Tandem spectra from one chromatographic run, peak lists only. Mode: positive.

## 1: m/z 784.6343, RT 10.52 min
{"msms": [[784.6305,4],[767.6268,6],[766.6198,10],[605.5696,8],[604.5644,16],[588.5678,8],[587.5570,15],[586.5557,27],[574.5483,3],[425.3774,3],[424.3736,12],[406.3594,3],[394.3620,4],[366.3245,4],[329.3122,6],[328.3107,20],[294.2642,9],[277.2560,28],[276.2537,100],[260.2305,3],[259.2267,20],[247.2234,5]]}

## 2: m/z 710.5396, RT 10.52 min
{"msms": [[710.5381,100],[708.5386,1],[707.5378,1],[551.3300,1],[456.2953,3],[455.2937,12],[454.2909,49]]}

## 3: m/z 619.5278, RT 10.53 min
{"msms": [[619.5262,100],[617.4888,9],[616.4905,16],[563.4434,10],[562.4293,4],[561.4276,8],[558.0151,20],[540.0028,45],[477.9846,16],[475.9882,8],[455.9817,9],[415.9646,7],[413.9723,6],[393.9620,9],[367.2134,7],[365.2086,4],[364.2820,13],[363.2774,47],[351.9509,6],[331.9445,6],[329.9438,4],[289.9330,4]]}

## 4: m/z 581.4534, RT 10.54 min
{"msms": [[581.4525,100],[579.5110,1],[579.4374,17],[579.3678,1],[578.4265,1],[538.4631,1],[537.4636,2],[327.2170,2],[327.1825,1],[326.2066,3],[325.2026,13],[324.1910,1],[323.1872,6],[282.2622,1],[135.0892,1]]}

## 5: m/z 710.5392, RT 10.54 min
{"msms": [[710.5388,100],[708.5410,1],[707.5499,2],[456.2928,5],[455.2943,14],[454.2907,57]]}

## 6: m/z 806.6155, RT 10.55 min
{"msms": [[806.6160,100],[804.6138,1],[803.6131,2],[802.6376,1],[741.5588,1],[739.5560,1],[369.3349,1],[353.2581,1],[317.2293,1],[243.1936,1],[161.1083,1],[147.0921,1],[128.1122,1],[90.9423,1]]}

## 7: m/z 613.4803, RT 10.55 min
{"msms": [[613.4794,100],[611.4633,53],[610.4529,4],[359.2440,2],[358.2339,5],[357.2303,25],[356.2199,4],[355.2145,14],[340.3086,1],[307.1886,1]]}

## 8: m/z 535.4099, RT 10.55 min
{"msms": [[535.4089,100],[533.4464,1],[533.4040,2],[532.4382,1],[532.3811,1],[308.1925,4],[307.1902,14],[282.2653,5],[277.1598,1],[265.2594,2],[264.2522,14],[252.2543,1],[199.1239,1],[175.0890,1],[171.0934,1],[161.0712,2],[159.0919,1],[149.0710,2],[121.0710,2],[109.0706,1],[107.0514,1],[95.0153,5]]}

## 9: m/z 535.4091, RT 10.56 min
{"msms": [[535.4087,100],[533.4189,2],[308.1940,4],[307.1911,18],[285.2114,1],[282.2639,8],[265.2573,2],[264.2531,28],[262.2353,1],[256.2461,1],[252.2522,4],[199.1250,1],[159.0917,2],[157.0743,2],[149.0695,4],[145.0737,2],[135.0898,2],[133.0725,2],[131.0559,2],[119.0551,2],[107.0532,2],[95.0158,6]]}

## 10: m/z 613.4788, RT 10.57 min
{"msms": [[613.4780,100],[611.4625,84],[610.4481,6],[553.4584,2],[359.2235,2],[358.2336,6],[357.2304,27],[356.2140,7],[355.2151,28],[354.2021,3],[340.3121,4]]}

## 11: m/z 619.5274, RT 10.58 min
{"msms": [[619.5272,100],[617.5023,11],[616.5762,4],[616.4893,8],[563.4363,7],[561.5017,4],[561.4291,5],[560.4994,10],[558.0159,13],[541.0004,3],[540.0026,56],[477.9851,21],[475.9893,9],[455.9821,7],[415.9633,4],[413.9684,6],[395.9566,4],[393.9655,11],[367.2147,5],[365.2001,8],[364.2831,9],[363.2765,37]]}

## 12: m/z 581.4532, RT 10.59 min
{"msms": [[581.4524,100],[579.4372,31],[579.3203,1],[578.5022,1],[578.4634,1],[537.4517,1],[329.2280,1],[327.2153,3],[327.1804,3],[326.2072,7],[325.2021,25],[324.1930,1],[323.1863,9],[301.2039,2],[264.2536,1],[177.1443,1],[175.1264,1],[159.0932,1],[149.1049,2],[145.0743,1],[135.0872,2],[119.0562,1]]}

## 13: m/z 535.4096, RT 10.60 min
{"msms": [[535.4110,29],[533.4095,5],[533.3588,3],[520.5125,3],[283.2675,4],[282.2659,16],[277.1652,3],[265.2552,15],[264.2527,100],[252.2523,11],[107.0533,2],[95.0145,3]]}

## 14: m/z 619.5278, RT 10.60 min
{"msms": [[619.5258,100],[617.4982,15],[616.4945,10],[563.4401,5],[561.4377,5],[560.5024,10],[558.0132,11],[557.4641,3],[541.0133,5],[540.0034,42],[477.9836,13],[475.9899,8],[455.9839,7],[415.9667,3],[413.9697,4],[393.9617,11],[367.2151,10],[365.1967,4],[364.2812,14],[363.2761,47],[331.9417,6],[289.9295,4]]}

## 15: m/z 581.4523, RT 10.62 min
{"msms": [[581.4521,100],[579.4356,34],[578.6494,2],[578.4731,1],[578.4301,1],[329.2006,1],[327.2186,4],[327.1849,3],[326.2051,4],[325.2013,21],[324.1888,4],[323.1873,15],[322.2081,1],[301.1993,4],[300.3151,1],[296.3173,1],[281.2823,1],[175.1275,1],[173.1063,1],[119.0553,2],[107.0536,2],[95.0522,2]]}

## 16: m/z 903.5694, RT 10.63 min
{"msms": [[903.5715,80],[886.5551,17],[885.5525,25],[628.2399,5],[627.2720,10],[626.2677,24],[625.2686,100],[624.2628,8],[608.2596,9],[607.2593,23],[606.2415,5],[582.2723,5],[581.2751,11],[566.2479,13],[565.2443,33],[539.2576,14],[538.2579,31],[537.2492,27],[522.2485,5],[521.2472,6],[504.2461,7],[503.2426,11]]}

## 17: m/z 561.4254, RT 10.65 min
{"msms": [[561.4255,100],[559.5153,16],[559.4225,4],[559.3794,3],[559.1255,2],[558.5305,1],[558.4487,3],[310.2949,2],[308.1930,3],[307.1917,11],[305.2336,1],[303.1804,3],[302.2685,2],[285.2014,1],[196.0731,4],[163.0853,2],[149.0728,2],[133.0733,2],[121.0717,1],[119.0536,2],[95.0530,2],[95.0168,2]]}

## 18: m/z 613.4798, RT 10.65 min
{"msms": [[613.4794,100],[611.4655,23],[610.4637,3],[359.2365,1],[358.2321,6],[357.2300,24],[356.2165,2],[355.2623,1],[355.2147,6],[354.2707,1],[354.1927,1],[340.3107,2],[327.2135,1],[326.1988,1],[325.1987,1],[312.2760,2],[294.2641,3],[282.2696,1],[252.2522,1],[135.0916,1],[122.0656,2],[105.0376,2]]}

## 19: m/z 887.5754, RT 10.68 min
{"msms": [[887.5729,47],[871.5693,3],[870.5629,7],[869.5630,11],[611.2767,6],[610.2731,28],[609.2700,80],[608.2625,20],[594.2719,2],[593.2653,9],[592.2615,45],[591.2579,100],[590.2531,3],[560.2328,4],[559.2332,9],[550.2511,4],[549.2483,9],[548.2382,4],[532.2405,5],[531.2366,9],[515.2415,2]]}

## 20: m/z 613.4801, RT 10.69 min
{"msms": [[613.4788,100],[611.4642,23],[610.4854,4],[359.2412,3],[358.2347,4],[357.2309,26],[356.2147,1],[355.2130,7],[354.1934,1],[327.2140,1],[312.2753,1],[310.3053,1],[282.2639,1],[207.0818,1],[165.0681,1],[158.9397,1],[151.0819,1],[149.1103,1],[147.0912,1],[131.0567,1],[109.0688,1],[105.0409,1]]}

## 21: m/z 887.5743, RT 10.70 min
{"msms": [[887.5732,23],[871.5649,3],[870.5616,7],[869.5627,8],[694.5443,3],[611.2742,4],[610.2724,19],[609.2708,54],[608.2613,17],[593.2656,7],[592.2628,43],[591.2589,100],[590.2512,2],[560.2368,3],[559.2339,8],[549.2454,7],[548.2347,5],[532.2412,3],[531.2375,10]]}

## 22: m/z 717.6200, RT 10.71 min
{"msms": [[714.5294,2],[418.3146,6],[417.3164,22],[416.3121,90],[399.3035,2],[398.3019,7],[354.3139,3],[353.3148,21],[352.3106,100],[334.3004,5],[108.0163,25],[90.0027,3]]}

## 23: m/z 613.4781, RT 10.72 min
{"msms": [[613.4789,100],[611.4622,20],[610.6184,1],[610.4822,6],[592.4799,1],[554.4354,1],[360.2393,1],[359.2418,1],[359.2155,2],[358.2338,4],[357.2289,26],[356.2179,3],[355.2146,12],[340.3117,2],[327.2195,2],[325.1981,1],[309.2159,1],[294.2660,1],[283.2583,1],[282.2626,2],[161.1100,2],[145.0748,1]]}

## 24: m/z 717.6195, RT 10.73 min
{"msms": [[418.3128,7],[417.3157,26],[416.3118,97],[399.3039,3],[398.2995,8],[354.3177,2],[353.3136,26],[352.3105,100],[334.2998,5],[108.0160,23],[90.0031,3]]}

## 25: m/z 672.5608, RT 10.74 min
{"msms": [[670.5414,2],[418.3122,2],[417.3151,8],[416.3119,33],[398.3036,3],[353.3141,25],[352.3108,100],[334.2986,7],[108.0155,20],[90.0033,3]]}

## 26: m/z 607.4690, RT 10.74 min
{"msms": [[607.4695,100],[605.4707,4],[605.3994,1],[604.5045,2],[604.4512,1],[604.4122,1],[355.2193,1],[353.1977,1],[350.2342,2],[349.2769,1],[348.2742,1],[325.2057,1],[324.1873,1],[323.1860,6],[282.2654,1],[237.0974,1],[149.1063,1],[149.0703,1],[147.0913,1],[121.0722,1],[119.0555,1],[109.0686,1]]}

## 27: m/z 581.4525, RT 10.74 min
{"msms": [[581.4512,88],[579.4373,100],[328.2251,3],[327.2216,13],[326.2258,4],[326.2101,4],[325.2038,12],[324.1867,9],[323.1878,15],[282.2625,3],[266.2680,3],[163.1233,3],[119.0537,2],[111.0486,3]]}

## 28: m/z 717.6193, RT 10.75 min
{"msms": [[715.5829,2],[715.5243,3],[714.5302,4],[418.3109,6],[417.3138,22],[416.3113,85],[399.3039,3],[398.3018,6],[354.3176,3],[353.3141,27],[352.3107,100],[334.2998,6],[108.0157,26],[90.0022,4]]}

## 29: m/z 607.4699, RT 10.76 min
{"msms": [[607.4694,100],[605.5176,8],[605.4528,8],[605.3603,2],[604.5241,11],[439.3958,1],[438.4012,1],[355.2129,4],[353.1939,3],[352.2427,2],[349.2735,1],[349.2031,1],[348.2752,8],[325.1966,1],[324.1869,1],[323.1868,11],[297.3177,1],[296.3172,3],[217.1447,1],[209.0974,1],[186.1261,2],[121.0736,2]]}

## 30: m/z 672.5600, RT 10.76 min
{"msms": [[670.5688,4],[669.5685,4],[669.5045,5],[612.5226,3],[607.4653,3],[606.5392,2],[605.5223,4],[604.5269,9],[418.3177,3],[417.3143,14],[416.3123,33],[399.2963,3],[398.3003,4],[354.3170,3],[353.3125,28],[352.3102,100],[352.2563,2],[334.2986,7],[279.1042,3],[228.1740,2],[108.0158,20],[90.0015,4]]}

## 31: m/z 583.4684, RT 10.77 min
{"msms": [[583.4674,100],[581.4503,28],[581.2831,1],[580.6440,2],[580.4385,16],[566.5393,2],[565.5403,1],[564.5320,1],[547.5218,1],[546.5239,1],[329.1920,1],[328.2211,4],[327.2185,10],[326.2931,1],[326.2079,2],[325.2012,5],[308.2843,2],[300.3064,1],[282.2664,2],[267.2722,1],[266.2692,4],[109.0693,1]]}

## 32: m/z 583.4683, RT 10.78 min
{"msms": [[583.4685,100],[581.4518,30],[581.2780,4],[580.4401,12],[566.5496,3],[565.5362,3],[564.5327,6],[547.5241,3],[546.5230,4],[328.2239,4],[327.2184,13],[326.2897,3],[325.2017,6],[309.2873,3],[308.2824,6],[284.2791,4],[282.2632,3],[280.2464,2],[267.2735,3],[266.2678,12],[263.2200,2],[109.0711,3]]}

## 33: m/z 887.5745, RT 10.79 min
{"msms": [[887.5731,30],[885.5566,24],[871.5759,2],[870.5669,7],[869.5626,10],[822.6268,2],[821.6287,4],[820.6305,10],[611.2742,4],[610.2742,19],[609.2692,47],[608.2618,14],[607.2546,10],[593.2638,8],[592.2626,40],[591.2593,100],[560.2361,3],[559.2310,8],[549.2482,8],[548.2405,4],[532.2427,5],[531.2359,10]]}

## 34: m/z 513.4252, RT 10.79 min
{"msms": [[513.4232,100],[511.4133,2],[510.5869,9],[357.3855,5],[311.2867,2],[284.2482,3],[283.2501,27],[274.2577,3],[257.2509,6],[256.2462,16],[228.2139,2],[88.0400,3]]}

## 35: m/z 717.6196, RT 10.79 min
{"msms": [[715.5458,13],[715.0271,8],[714.5327,9],[714.0102,4],[580.4376,5],[579.4371,17],[428.3626,7],[418.3142,4],[417.3152,19],[416.3118,100],[399.3119,3],[398.2992,10],[369.3398,8],[354.3177,3],[353.3132,27],[352.3107,92],[349.1882,10],[334.3006,4],[149.1067,3],[147.0929,4],[108.0159,16],[104.0749,3]]}

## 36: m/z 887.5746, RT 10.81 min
{"msms": [[887.5724,32],[885.5580,22],[870.5668,8],[869.5621,12],[821.6376,4],[820.6302,9],[611.2760,4],[610.2743,20],[609.2698,51],[608.2621,16],[607.2559,9],[593.2653,9],[592.2631,43],[591.2592,100],[590.2521,3],[560.2355,2],[559.2322,9],[550.2488,3],[549.2477,8],[548.2394,5],[532.2420,4],[531.2366,13]]}

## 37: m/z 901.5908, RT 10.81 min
{"msms": [[901.5893,30],[871.5667,3],[870.5686,11],[869.5636,16],[625.2863,3],[624.2919,14],[623.2880,30],[622.2776,11],[593.2632,9],[592.2633,47],[591.2601,100],[590.2499,4],[575.2667,2],[564.2651,5],[563.2651,13],[560.2369,4],[559.2324,9],[532.2422,5],[531.2355,12]]}

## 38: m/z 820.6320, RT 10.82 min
{"msms": [[820.6325,100],[818.6833,1],[818.6011,1],[817.6279,1],[759.5338,1],[635.5433,1],[184.0503,1]]}

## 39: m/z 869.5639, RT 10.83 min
{"msms": [[869.5626,100],[867.6674,2],[866.6940,2],[685.6221,2],[594.2776,4],[593.2693,10],[592.2630,25],[591.2585,52],[590.2395,1],[533.2535,3]]}

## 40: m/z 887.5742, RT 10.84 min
{"msms": [[887.5732,25],[870.5680,7],[869.5644,11],[820.6340,4],[611.2771,4],[610.2740,18],[609.2703,47],[608.2626,14],[593.2659,9],[592.2629,41],[591.2595,100],[590.2518,2],[560.2364,4],[559.2338,9],[550.2507,3],[549.2466,8],[548.2382,4],[532.2390,4],[531.2366,12]]}

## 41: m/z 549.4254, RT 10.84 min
{"msms": [[549.4258,100],[547.3798,1],[308.1936,5],[307.1900,15],[296.3182,2],[278.2715,2],[262.2383,4],[183.0937,1],[161.0719,1],[159.0931,2],[157.0748,2],[150.0719,1],[149.0710,3],[147.0937,1],[145.0735,2],[135.0890,2],[133.0726,3],[131.0555,2],[121.0742,2],[95.0508,1],[95.0144,2],[93.0372,2]]}

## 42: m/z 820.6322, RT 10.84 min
{"msms": [[820.6312,100],[818.6187,2],[817.5998,2],[760.5331,1],[759.5323,2],[754.5448,1],[753.5621,1],[752.5513,1],[640.5589,1],[636.5402,1],[635.5367,1],[586.5142,1]]}

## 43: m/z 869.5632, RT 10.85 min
{"msms": [[869.5628,100],[867.6827,2],[685.6180,1],[595.2863,2],[594.2779,14],[593.2738,35],[592.2632,37],[591.2596,60],[534.2559,6],[533.2542,16],[132.0745,1]]}

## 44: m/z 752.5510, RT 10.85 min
{"msms": [[752.5514,100],[750.6405,2],[750.5630,2],[749.6278,1],[749.5585,3],[689.5687,1],[672.5502,1],[586.5153,1],[517.3713,1],[498.3086,2],[497.3074,15],[496.3023,48],[436.2769,1],[392.2878,1],[362.2683,1],[361.2646,5],[321.3023,1],[269.2140,1],[175.1229,1]]}

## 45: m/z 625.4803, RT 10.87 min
{"msms": [[625.4753,10],[623.4661,7],[623.0306,10],[622.0281,34],[566.4603,8],[565.4559,19],[540.0038,7],[477.9856,3],[370.2334,3],[369.2300,10],[311.2126,2],[310.2085,23],[309.2055,100],[279.2138,5]]}

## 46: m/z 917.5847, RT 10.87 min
{"msms": [[917.5838,67],[886.5529,3],[885.5540,6],[832.5677,3],[831.5759,8],[830.5709,11],[829.5732,2],[641.2756,9],[640.2847,29],[639.2824,49],[638.2693,7],[607.2573,4],[606.2437,3],[580.2588,3],[579.2495,6],[578.2562,2],[554.2734,4],[553.2716,17],[552.2671,68],[551.2623,100]]}

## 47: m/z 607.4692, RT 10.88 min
{"msms": [[607.4693,100],[605.5125,6],[605.4506,7],[605.4115,3],[604.5255,5],[416.0366,2],[415.0336,2],[400.9764,3],[356.0596,4],[355.2149,3],[355.0596,21],[352.2516,3],[351.1826,2],[348.2772,5],[323.1854,10],[299.0481,8],[284.9953,7],[281.0321,5],[266.9855,3],[239.0763,4],[221.0650,7],[167.0307,3]]}

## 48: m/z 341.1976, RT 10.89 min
{"msms": [[341.1984,100],[339.1772,9],[204.0399,4],[203.0442,4],[161.0731,4],[135.0907,4]]}

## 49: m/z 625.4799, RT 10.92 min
{"msms": [[625.4778,5],[623.4651,4],[623.0315,9],[622.0288,33],[567.4603,2],[566.4580,8],[565.4564,18],[540.0038,6],[477.9802,3],[370.2343,2],[369.2300,7],[311.2108,3],[310.2097,23],[309.2061,100],[279.2128,6],[135.0880,2]]}

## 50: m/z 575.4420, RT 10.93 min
{"msms": [[575.4421,100],[573.5272,3],[573.4625,8],[572.4661,10],[356.1906,2],[341.1992,3],[335.2803,2],[323.1852,4],[321.2059,2],[307.1915,7],[295.1519,2],[210.0932,5],[197.0756,4],[196.0735,17],[165.0980,2],[159.0954,2],[149.0662,2],[147.0886,2],[119.0557,2]]}

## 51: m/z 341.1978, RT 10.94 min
{"msms": [[341.1976,100],[339.1805,19],[203.0069,5],[160.9933,6],[145.0710,5]]}

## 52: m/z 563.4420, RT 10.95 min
{"msms": [[563.4411,100],[561.5126,2],[561.4492,3],[561.4068,2],[561.3633,2],[560.5201,3],[308.1938,4],[307.1904,17],[305.1969,1],[267.2004,1],[264.2542,1],[262.2368,1],[225.1456,1],[199.1259,1],[161.1093,1],[149.0677,1],[133.0722,1],[119.0539,1],[107.0537,1],[105.0379,1],[95.0502,1],[93.0334,1]]}

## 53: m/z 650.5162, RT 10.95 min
{"msms": [[650.5154,100],[648.4491,2],[647.5536,1],[647.4505,3],[588.5229,3],[587.5154,20],[586.5164,47],[582.4492,1],[572.5046,2],[564.4427,2],[563.4370,5],[396.2681,3],[395.2686,6],[395.1769,2],[394.2669,23],[348.2746,3],[332.2779,4],[331.2648,3],[330.2639,6],[279.9531,1],[192.1126,2],[161.1065,3]]}

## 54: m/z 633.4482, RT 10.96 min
{"msms": [[633.4438,8],[631.5259,2],[631.4744,4],[566.4500,3],[565.4548,9],[564.4443,37],[563.4411,100],[379.2766,2],[378.2643,3],[377.2541,3],[376.2509,15],[307.1894,11],[266.0930,2],[265.0897,13]]}

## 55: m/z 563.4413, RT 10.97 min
{"msms": [[563.4409,100],[561.4479,2],[561.3920,1],[561.3262,1],[560.5190,2],[308.1934,4],[307.1905,19],[305.1949,1],[173.1090,1],[161.1071,1],[159.0902,1],[157.0775,1],[149.1084,1],[145.0748,1],[135.0901,1],[133.0720,1],[121.0693,1],[119.0566,1],[107.0538,2],[105.0374,1],[95.0154,1],[93.0342,1]]}

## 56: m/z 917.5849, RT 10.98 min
{"msms": [[917.5840,100],[887.5637,9],[886.5595,28],[885.5567,41],[858.5690,4],[800.5600,4],[799.5562,10],[641.2885,5],[640.2845,28],[639.2813,69],[608.2572,11],[607.2535,28],[606.2440,8],[581.2657,5],[580.2635,19],[579.2585,33],[566.2468,4],[565.2428,13],[553.2750,5],[552.2706,13],[521.2505,7],[503.2422,9]]}

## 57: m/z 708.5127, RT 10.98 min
{"msms": [[708.5212,4],[665.4625,9],[664.4567,40],[663.4531,75],[609.3972,10],[608.3936,43],[607.3908,97],[553.3321,8],[552.3290,40],[551.3254,100],[497.2681,5],[496.2657,34],[495.2621,87],[440.2011,4],[439.1964,15],[383.1346,2]]}

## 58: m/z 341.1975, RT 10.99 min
{"msms": [[341.1963,100],[339.1807,17],[204.0388,5],[175.1230,4],[147.0533,4],[107.0540,4]]}

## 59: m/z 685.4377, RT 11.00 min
{"msms": [[685.4379,100]]}

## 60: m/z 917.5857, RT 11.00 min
{"msms": [[917.5858,100],[887.5678,8],[886.5622,27],[885.5600,38],[858.5669,5],[800.5606,6],[799.5591,9],[641.2852,6],[640.2849,33],[639.2828,78],[608.2585,11],[607.2573,26],[606.2473,9],[581.2684,6],[580.2632,22],[579.2600,45],[566.2454,5],[565.2467,17],[553.2768,4],[552.2704,13],[521.2507,7],[503.2401,7]]}

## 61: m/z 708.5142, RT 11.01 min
{"msms": [[708.5194,3],[665.4607,8],[664.4575,36],[663.4551,77],[609.3986,10],[608.3942,44],[607.3908,99],[553.3315,7],[552.3302,40],[551.3272,100],[497.2708,4],[496.2661,26],[495.2620,80],[440.2025,4],[439.1983,12]]}

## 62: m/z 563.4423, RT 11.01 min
{"msms": [[563.4426,100],[561.5226,2],[561.4408,3],[561.3876,3],[560.5122,5],[308.1940,4],[307.1900,31],[197.1156,2],[189.1410,2],[185.1109,2],[173.1101,4],[161.1088,4],[159.0940,3],[157.0769,2],[147.0896,3],[145.0744,2],[135.0882,3],[121.0726,2],[119.0557,5],[109.0705,2],[105.0386,2],[95.0144,3]]}

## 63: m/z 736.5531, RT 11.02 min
{"msms": [[736.5550,100],[721.5276,1],[675.5669,1],[674.5654,3],[673.5610,11],[672.5544,26],[669.5375,1],[631.5479,1],[630.5435,2],[615.5494,1],[614.5460,3],[482.3119,2],[481.3104,8],[480.3085,21],[419.3241,1],[418.3197,2],[417.3115,4],[416.3074,16],[374.2982,1],[358.2972,2],[74.0596,4]]}

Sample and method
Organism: Sarcophyton glaucum
MS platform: maXis
Study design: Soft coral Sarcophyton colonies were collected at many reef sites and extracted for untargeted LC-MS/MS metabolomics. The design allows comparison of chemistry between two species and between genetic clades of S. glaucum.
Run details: latitude and longitude as deposited: 7.21 N, 134.38 E; extract: dichloromethane-methanol (1:1); material: soft coral tissue, dried; method: C18 reverse phase, ESI positive, maXis; genotype: clade F
Study: Sarcophyton coral samples from Palau
